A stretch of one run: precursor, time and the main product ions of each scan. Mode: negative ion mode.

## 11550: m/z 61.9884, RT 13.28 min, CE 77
1. [45.994,6]
2. [61.988,100]

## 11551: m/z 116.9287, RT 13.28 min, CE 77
1. [59.014,1]
2. [73.030,5]
3. [99.926,36]
4. [116.929,100]

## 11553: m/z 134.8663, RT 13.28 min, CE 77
1. [99.926,5]
2. [134.866,100]

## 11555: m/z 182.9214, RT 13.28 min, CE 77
1. [59.014,6]
2. [83.025,100]
3. [114.920,9]
4. [182.921,18]

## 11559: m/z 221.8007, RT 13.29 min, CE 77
1. [123.902,100]
2. [221.801,19]

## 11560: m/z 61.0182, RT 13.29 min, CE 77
1. [61.018,100]

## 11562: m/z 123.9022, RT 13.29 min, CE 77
1. [41.015,1]
2. [75.095,1]
3. [94.030,1]
4. [123.902,100]

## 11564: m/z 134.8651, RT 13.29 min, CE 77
1. [87.061,1]
2. [88.891,1]
3. [99.926,5]
4. [134.866,100]

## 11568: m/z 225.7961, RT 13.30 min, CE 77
1. [123.902,25]
2. [125.900,100]
3. [127.898,26]
4. [225.796,27]

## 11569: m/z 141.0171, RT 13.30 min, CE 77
1. [59.014,100]

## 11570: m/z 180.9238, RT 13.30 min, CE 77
1. [41.015,10]
2. [59.014,5]
3. [68.002,4]
4. [83.025,100]
5. [84.005,4]
6. [92.978,7]
7. [112.923,14]
8. [133.836,4]
9. [136.967,5]
10. [180.924,29]

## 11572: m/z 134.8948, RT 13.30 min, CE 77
1. [40.959,2]
2. [99.926,14]
3. [134.895,100]

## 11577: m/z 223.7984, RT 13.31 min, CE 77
1. [123.902,100]
2. [125.900,99]
3. [223.798,35]

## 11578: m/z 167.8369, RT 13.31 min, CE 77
1. [132.868,100]
2. [167.837,13]

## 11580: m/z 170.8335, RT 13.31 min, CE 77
1. [60.897,9]
2. [70.051,9]
3. [162.109,10]
4. [170.834,100]

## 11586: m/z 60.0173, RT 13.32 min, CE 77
1. [60.017,100]

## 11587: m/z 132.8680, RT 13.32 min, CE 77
1. [71.014,1]
2. [115.004,1]
3. [132.868,100]

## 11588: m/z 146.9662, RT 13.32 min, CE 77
1. [61.988,100]

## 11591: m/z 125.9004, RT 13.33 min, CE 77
1. [41.478,1]
2. [48.763,1]
3. [49.580,1]
4. [58.115,1]
5. [66.288,1]
6. [88.946,1]
7. [125.900,100]

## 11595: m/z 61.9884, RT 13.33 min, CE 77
1. [45.994,6]
2. [61.988,100]

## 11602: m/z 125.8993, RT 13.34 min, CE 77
1. [48.001,2]
2. [97.864,1]
3. [99.000,1]
4. [125.900,100]

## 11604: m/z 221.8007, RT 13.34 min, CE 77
1. [123.902,100]
2. [221.801,17]

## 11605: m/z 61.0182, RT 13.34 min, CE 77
1. [61.018,100]

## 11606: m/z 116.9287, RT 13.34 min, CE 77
1. [59.014,1]
2. [73.030,4]
3. [99.926,32]
4. [116.929,100]

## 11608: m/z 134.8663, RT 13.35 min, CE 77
1. [94.888,1]
2. [99.926,4]
3. [134.866,100]

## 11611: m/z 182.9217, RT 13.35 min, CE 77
1. [60.336,5]
2. [72.851,5]
3. [73.506,5]
4. [83.025,100]
5. [94.551,5]
6. [114.921,12]
7. [182.922,16]

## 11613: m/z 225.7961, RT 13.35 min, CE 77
1. [123.902,26]
2. [125.900,100]
3. [127.898,27]
4. [225.796,24]

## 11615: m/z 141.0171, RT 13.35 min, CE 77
1. [59.014,100]

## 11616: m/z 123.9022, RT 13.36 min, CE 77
1. [41.015,1]
2. [42.779,1]
3. [123.902,100]

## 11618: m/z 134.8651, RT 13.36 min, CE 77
1. [82.117,1]
2. [92.113,1]
3. [99.926,4]
4. [134.866,100]

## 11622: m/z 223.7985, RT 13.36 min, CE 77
1. [123.902,100]
2. [125.900,98]
3. [223.799,33]

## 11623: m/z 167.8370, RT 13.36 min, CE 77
1. [132.868,100]
2. [167.837,13]

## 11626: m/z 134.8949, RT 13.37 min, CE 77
1. [89.997,2]
2. [99.926,13]
3. [134.895,100]

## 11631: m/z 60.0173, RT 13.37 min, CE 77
1. [59.014,1]
2. [60.017,100]

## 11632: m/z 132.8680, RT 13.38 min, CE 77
1. [71.014,1]
2. [115.004,1]
3. [132.868,100]

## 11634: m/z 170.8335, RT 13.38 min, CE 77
1. [47.995,7]
2. [51.077,6]
3. [146.120,7]
4. [164.138,8]
5. [170.834,100]

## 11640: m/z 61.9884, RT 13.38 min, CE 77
1. [45.994,6]
2. [61.988,100]

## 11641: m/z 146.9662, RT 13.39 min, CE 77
1. [45.994,5]
2. [61.988,100]

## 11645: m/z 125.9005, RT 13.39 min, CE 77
1. [45.803,1]
2. [49.394,1]
3. [56.247,1]
4. [57.282,1]
5. [98.446,1]
6. [125.900,100]

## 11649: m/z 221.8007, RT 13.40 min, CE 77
1. [123.902,100]
2. [221.801,16]

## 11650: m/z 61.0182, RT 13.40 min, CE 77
1. [61.018,100]
2. [61.063,1]

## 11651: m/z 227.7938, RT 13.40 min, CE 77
1. [125.900,92]
2. [127.897,100]
3. [194.153,4]
4. [227.793,27]

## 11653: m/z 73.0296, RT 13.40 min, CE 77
1. [73.030,100]

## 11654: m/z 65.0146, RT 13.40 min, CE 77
1. [64.196,4]
2. [65.015,100]

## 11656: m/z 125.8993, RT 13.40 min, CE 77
1. [56.938,1]
2. [86.786,1]
3. [107.145,1]
4. [109.219,1]
5. [125.900,100]

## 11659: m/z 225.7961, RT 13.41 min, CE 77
1. [123.902,26]
2. [125.900,100]
3. [127.898,24]
4. [225.797,18]

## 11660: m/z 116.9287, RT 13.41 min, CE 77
1. [73.030,4]
2. [99.926,32]
3. [116.929,100]

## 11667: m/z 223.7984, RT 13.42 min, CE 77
1. [123.902,100]
2. [125.900,97]
3. [223.798,34]

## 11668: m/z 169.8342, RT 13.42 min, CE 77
1. [132.868,34]
2. [134.866,100]
3. [169.834,15]

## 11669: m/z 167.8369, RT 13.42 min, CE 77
1. [132.868,100]
2. [167.837,14]

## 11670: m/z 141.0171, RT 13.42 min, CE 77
1. [59.014,100]

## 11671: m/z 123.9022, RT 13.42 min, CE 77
1. [41.051,1]
2. [94.030,1]
3. [123.902,100]

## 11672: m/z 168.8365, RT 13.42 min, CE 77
1. [76.022,4]
2. [80.104,4]
3. [136.900,4]
4. [168.837,100]

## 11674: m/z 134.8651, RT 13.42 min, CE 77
1. [41.909,1]
2. [74.056,1]
3. [99.926,6]
4. [134.866,100]

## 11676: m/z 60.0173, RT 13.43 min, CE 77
1. [60.017,100]

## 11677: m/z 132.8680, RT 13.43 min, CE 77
1. [71.014,1]
2. [115.004,2]
3. [132.868,100]

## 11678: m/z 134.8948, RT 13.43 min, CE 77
1. [99.926,11]
2. [134.895,100]

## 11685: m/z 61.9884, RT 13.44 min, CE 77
1. [45.994,7]
2. [61.988,100]

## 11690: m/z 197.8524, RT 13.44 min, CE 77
1. [61.988,100]
2. [62.941,4]
3. [114.150,5]
4. [179.893,6]

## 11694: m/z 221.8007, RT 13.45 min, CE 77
1. [123.902,100]
2. [221.801,15]

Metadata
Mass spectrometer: Thermo Orbitrap Exploris 240
Run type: blank
Run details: material: Bacterial cells
Title: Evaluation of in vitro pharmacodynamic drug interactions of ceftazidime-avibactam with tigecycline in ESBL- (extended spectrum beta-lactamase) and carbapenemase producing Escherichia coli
